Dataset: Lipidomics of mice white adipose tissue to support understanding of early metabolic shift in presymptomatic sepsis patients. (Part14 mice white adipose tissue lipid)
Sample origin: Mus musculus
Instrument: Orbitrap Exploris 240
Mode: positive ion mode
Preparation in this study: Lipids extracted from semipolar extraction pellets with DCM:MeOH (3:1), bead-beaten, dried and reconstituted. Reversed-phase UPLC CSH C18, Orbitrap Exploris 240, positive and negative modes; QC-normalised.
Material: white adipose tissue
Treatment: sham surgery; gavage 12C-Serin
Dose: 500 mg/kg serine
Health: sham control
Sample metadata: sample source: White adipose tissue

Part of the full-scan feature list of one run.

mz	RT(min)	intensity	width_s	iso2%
900.801	19.86	2.3e5	3	-
753.063	19.86	1.5e5	47	-
722.582	19.87	1.9e5	256	-
634.541	20.00	9.8e5	3	-
228.105	20.00	9.7e5	171	-
636.556	20.00	9.4e5	3	-
610.541	20.00	7.2e5	4	-
849.774	20.00	6.7e5	5	-
488.301	20.00	5.2e5	3	-
721.579	20.00	4.5e5	257	-
371.240	20.00	4.4e5	255	-
216.923	20.00	3.0e5	196	-
614.484	20.00	2.8e5	271	-
759.569	20.00	2.7e5	3	-
338.342	20.00	2.2e5	167	-
732.547	20.00	1.5e5	7	-
984.727	20.00	1.3e5	7	-
716.519	20.00	1.3e5	6	-
850.251	20.00	1.2e5	27	-
900.801	20.14	3.8e5	4	-
902.816	20.14	3.5e5	3	-
488.301	20.14	2.6e5	4	-
876.800	20.14	2.5e5	6	-
904.828	20.14	1.7e5	5	-
610.540	20.14	1.5e5	3	-
817.609	20.14	1.2e5	47	-
345.898	20.18	1.4e5	105	-
900.801	20.28	2.8e5	3	-
898.785	20.28	2.1e5	3	-
902.815	20.28	1.7e5	7	-
875.789	20.28	1.2e5	7	-
218.920	20.33	1.2e5	117	-
245.100	20.52	1.4e5	265	-
685.436	20.56	2.1e5	256	-
665.499	20.56	1.2e5	167	-
751.558	20.58	1.2e5	16	-
836.957	20.68	1.7e5	7	-
811.105	20.68	1.7e5	20	-
798.597	20.68	1.6e5	18	-
856.971	20.68	1.5e5	5	-
721.207	20.68	1.4e5	19	-
869.147	20.68	1.3e5	43	-
796.581	20.68	1.2e5	7	-
772.568	20.68	1.2e5	21	-
874.785	20.71	2.5e5	3	-
898.785	20.71	2.2e5	4	-
900.801	20.71	1.9e5	4	-
243.942	20.72	2.3e5	197	-
294.939	20.75	1.4e5	128	-
774.564	20.78	1.3e5	6	-
513.843	20.91	1.8e5	4	-
277.910	20.92	1.2e5	153	-
420.885	20.98	1.6e5	7	-
304.300	20.99	3.8e5	11	-
332.331	20.99	1.7e5	62	-
284.331	20.99	1.2e5	10	-
217.105	21.00	3.3e5	68	-
261.131	21.00	1.6e5	21	-
273.167	21.00	1.3e5	13	-
226.952	21.01	1.4e6	8	-
295.957	21.01	6.6e5	78	-
310.009	21.01	2.1e5	87	-
346.009	21.01	1.6e5	10	-
281.905	21.01	1.6e5	6	-
621.842	21.01	1.2e5	5	-
272.944	21.02	5.2e5	7	13
408.919	21.02	2.8e5	7	16
279.179	21.02	1.8e5	7	-
476.907	21.02	1.8e5	7	-
340.932	21.02	1.5e5	7	-
257.197	21.02	1.5e5	8	-
497.480	21.03	7.3e5	3	-
430.914	21.03	5.8e5	6	-
395.411	21.03	4.5e5	3	-
362.926	21.03	4.1e5	6	-
331.989	21.03	4.0e5	3	-
498.901	21.03	3.2e5	6	-
566.889	21.03	3.1e5	6	-
242.925	21.03	2.8e5	7	-
993.952	21.03	2.6e5	3	29
634.876	21.03	2.5e5	5	-
702.864	21.03	2.0e5	5	-
446.888	21.03	1.9e5	6	-
304.895	21.03	1.8e5	13	-
544.894	21.03	1.7e5	6	-
612.881	21.03	1.7e5	5	-
900.804	21.03	1.6e5	7	-
764.833	21.03	1.2e5	5	-
680.869	21.03	1.2e5	5	-
424.897	21.04	3.1e5	8	-
560.871	21.04	1.9e5	7	-
628.859	21.04	1.7e5	6	-
696.846	21.04	1.4e5	6	-
288.922	21.05	8.4e5	12	-
492.884	21.05	2.2e5	7	-
220.935	21.05	1.9e5	20	-
356.909	21.05	1.5e5	10	-
418.880	21.21	1.5e5	23	-
388.394	21.52	3.2e5	3	-
786.601	21.52	1.3e5	5	-
379.014	21.94	1.2e5	3	-
